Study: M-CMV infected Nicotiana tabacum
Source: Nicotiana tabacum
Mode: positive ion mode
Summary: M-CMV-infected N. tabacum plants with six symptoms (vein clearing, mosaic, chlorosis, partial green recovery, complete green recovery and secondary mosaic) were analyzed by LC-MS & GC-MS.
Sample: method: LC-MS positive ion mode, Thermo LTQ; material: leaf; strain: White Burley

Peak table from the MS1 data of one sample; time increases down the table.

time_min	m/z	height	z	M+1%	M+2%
5.82	315.3	1.4e4	-	-	-
5.82	362.6	1.4e4	-	-	-
5.82	884.3	1.3e4	-	-	-
5.82	749.6	1.3e4	-	-	-
5.82	760.7	1.2e4	-	-	-
5.82	822.8	1.1e4	-	-	-
5.82	695.6	1.1e4	1	63	-
5.82	332.5	1.1e4	-	-	-
5.82	395.4	1.1e4	-	-	-
5.82	842.5	1.0e4	-	-	-
5.82	232.2	9.8e3	-	-	-
5.83	374.3	3.0e4	-	-	-
5.83	905.9	2.7e4	-	-	-
5.83	850.0	2.4e4	1	69	-
5.83	524.6	2.3e4	1	41	-
5.83	831.8	2.3e4	-	-	-
5.83	996.5	2.2e4	-	-	-
5.83	830.7	1.8e4	-	-	-
5.83	848.9	1.7e4	-	-	-
5.83	82.9	1.7e4	-	-	-
5.83	380.4	1.6e4	-	-	-
5.83	337.4	1.4e4	-	-	-
5.83	325.5	1.3e4	-	-	-
5.83	173.1	1.2e4	-	-	-
5.83	898.7	1.2e4	-	-	-
5.83	90.1	1.2e4	-	-	-
5.83	638.4	1.1e4	-	-	-
5.83	595.8	8.6e3	-	-	-
5.83	790.6	8.5e3	-	-	-
5.83	122.9	2.6e4	-	-	-
5.83	930.6	2.2e4	1	75	-
5.83	549.4	9.7e3	-	-	-
5.84	201.0	2.0e4	-	-	-
5.84	284.5	1.9e4	-	-	-
5.84	551.6	1.2e4	-	-	-
5.84	294.4	1.2e4	-	-	-
5.84	241.2	9.5e3	-	-	-
5.84	619.2	8.8e3	-	-	-
5.85	783.8	2.8e4	-	-	-
5.85	930.1	1.8e4	-	-	-
5.85	855.7	1.6e4	-	-	-
5.85	825.7	1.6e4	-	-	-
5.85	832.7	1.1e4	-	-	-
5.86	228.2	5.3e4	-	-	-
5.86	839.7	3.4e4	-	-	-
5.86	408.3	2.4e4	1	34	-
5.86	244.3	1.8e4	-	-	-
5.86	365.5	1.3e4	-	-	-
5.86	642.9	1.3e4	-	-	-
5.86	320.4	1.0e4	-	-	-
5.86	582.5	9.1e3	-	-	-
5.86	587.6	4.3e4	1	38	-
5.86	360.3	3.8e4	1	30	-
5.86	839.0	3.4e4	-	-	-
5.86	366.5	2.7e4	-	-	-
5.86	907.0	1.8e4	-	-	-
5.86	810.4	1.7e4	-	-	-
5.86	923.8	1.5e4	-	-	-
5.86	611.7	1.5e4	-	-	-
5.86	440.3	1.1e4	-	-	-
5.87	931.2	1.6e4	-	-	-
5.87	729.9	1.1e4	-	-	-
5.87	828.7	9.1e3	-	-	-
5.88	469.6	2.3e4	1	35	-
5.88	990.6	1.1e4	-	-	-
5.89	785.8	5.0e4	-	-	-
5.89	322.5	3.2e4	1	27	-
5.89	775.9	2.6e4	-	-	-
5.89	777.1	2.3e4	-	-	-
5.89	800.7	2.0e4	-	-	-
5.89	621.6	1.8e4	1	52	-
5.89	926.4	9.9e3	-	-	-
5.89	367.5	2.4e4	1	33	-
5.89	362.4	1.5e4	-	-	-
5.90	893.1	2.5e4	-	-	-
5.90	643.1	2.1e4	-	-	-
5.90	869.8	1.9e4	-	-	-
5.90	200.2	1.8e4	-	-	-
5.90	877.8	1.6e4	-	-	-
5.90	834.7	1.6e4	1	79	-
5.90	834.0	1.6e4	-	-	-
5.90	850.6	1.3e4	-	-	-
5.90	939.7	1.1e4	-	-	-
5.90	929.7	1.1e4	-	-	-
5.91	471.7	3.5e4	-	-	-
5.91	919.9	2.3e4	-	-	-
5.91	636.5	2.2e4	-	-	-
5.91	641.9	2.1e4	1	40	-
5.91	882.3	1.7e4	-	-	-
5.91	912.9	1.6e4	-	-	-
5.91	788.8	1.5e4	-	-	-
5.91	810.9	1.5e4	-	-	-
5.91	363.3	1.2e4	-	-	-
5.91	754.3	1.1e4	1	56	-
5.91	793.8	1.0e4	-	-	-
5.91	990.1	9.9e3	-	-	-
5.91	996.9	9.9e3	-	-	-
5.91	987.8	9.6e3	1	62	-
5.91	637.6	1.5e4	-	-	-
5.91	638.7	1.5e4	-	-	-
5.91	105.9	1.2e4	-	-	-
5.91	902.8	1.1e4	-	-	-
5.91	901.9	1.1e4	-	-	-
5.91	998.1	1.1e4	1	50	-
5.91	762.7	1.1e4	-	-	-
5.91	690.2	9.0e3	-	-	-
5.91	759.5	8.6e3	-	-	-
5.91	360.4	8.5e3	-	-	-
5.92	353.4	1.3e4	-	-	-
5.92	983.9	1.2e4	1	76	-
5.92	190.2	1.1e4	-	-	-
5.92	631.5	1.0e4	-	-	-
5.92	216.3	9.9e3	-	-	-
5.92	399.4	8.6e3	-	-	-
5.93	567.4	5.3e4	-	-	-
5.93	705.9	2.4e4	1	54	-
5.93	876.0	2.0e4	-	-	-
5.93	855.6	1.6e4	-	-	-
5.93	549.6	1.6e4	-	-	-
5.93	861.9	1.5e4	1	73	-
5.93	581.4	1.5e4	-	-	-
5.93	433.4	1.2e4	-	-	-
5.93	868.8	1.1e4	-	-	-
5.93	686.7	1.1e4	-	-	-
5.93	223.2	1.1e4	-	-	-
5.93	792.8	1.0e4	-	-	-
5.93	979.7	1.0e4	-	-	-
5.93	687.7	8.6e3	-	-	-
5.94	638.4	2.3e4	1	61	-
5.94	876.7	1.9e4	-	-	-
5.94	880.6	1.4e4	-	-	-
5.94	851.7	1.2e4	-	-	-
5.94	631.0	1.1e4	-	-	-
5.94	898.2	9.4e3	-	-	-
5.94	437.6	2.5e4	1	26	-
5.94	303.7	2.3e4	-	-	-
5.94	975.8	1.9e4	1	73	-
5.94	432.4	1.6e4	-	-	-
5.94	643.6	1.4e4	-	-	-
5.94	160.2	1.2e4	-	-	-
5.94	688.6	1.2e4	-	-	-
5.94	882.8	1.1e4	-	-	-
5.94	863.7	9.9e3	-	-	-
5.94	821.7	9.2e3	-	-	-
5.94	940.0	8.4e3	-	-	-
5.95	806.0	5.1e4	-	-	-
5.95	455.6	1.9e4	-	-	-
5.95	685.6	1.6e4	-	-	-
5.95	917.8	1.3e4	1	65	-
5.95	832.7	1.2e4	-	-	-
5.96	967.9	3.4e4	1	66	-
5.96	680.2	2.3e4	1	62	-
5.96	976.0	2.0e4	1	67	-
5.96	781.6	1.3e4	-	-	-
5.96	989.9	1.2e4	1	92	-
5.96	890.8	1.1e4	-	-	-
5.96	883.8	1.1e4	-	-	-
5.96	884.9	1.1e4	-	-	-
5.96	311.4	1.0e4	-	-	-
5.96	953.5	9.6e3	-	-	-
5.96	211.3	9.5e3	-	-	-
5.96	760.1	8.7e3	-	-	-
5.97	784.7	4.7e4	-	-	-
5.97	903.8	3.7e4	1	82	-
5.97	817.0	2.7e4	-	-	-
5.97	306.5	2.7e4	-	-	-
5.97	815.8	2.4e4	-	-	-
5.97	782.6	1.9e4	-	-	-
5.97	892.7	1.8e4	-	-	-
5.97	680.7	1.8e4	-	-	-
5.97	682.7	1.7e4	-	-	-
5.97	683.7	1.7e4	-	-	-
5.97	369.4	1.6e4	-	-	-
5.97	881.9	1.5e4	-	-	-
5.97	818.7	1.4e4	-	-	-
5.97	766.8	1.3e4	-	-	-
5.97	375.4	1.2e4	-	-	-
5.97	852.7	1.2e4	-	-	-
5.97	900.9	1.0e4	-	-	-
5.97	359.3	1.0e4	-	-	-
5.97	998.8	9.3e3	-	-	-
5.97	926.5	9.0e3	-	-	-
5.97	166.1	9.0e3	-	-	-
5.97	624.5	8.7e3	-	-	-
5.97	986.0	8.6e3	-	-	-
5.97	381.4	4.1e4	1	22	-
5.97	789.9	2.3e4	-	-	-
5.97	783.6	1.7e4	-	-	-
5.97	579.9	1.4e4	-	-	-
5.97	932.8	1.4e4	1	63	-
5.97	666.8	1.3e4	-	-	-
5.97	623.6	1.3e4	-	-	-
5.97	239.2	1.0e4	-	-	-
5.98	612.5	1.2e4	-	-	-
5.98	597.7	1.1e4	-	-	-
5.98	462.1	9.7e3	-	-	-
5.99	667.8	1.3e4	1	56	-
5.99	595.8	2.3e4	-	-	-
5.99	840.7	1.4e4	-	-	-
5.99	335.4	1.2e4	-	-	-
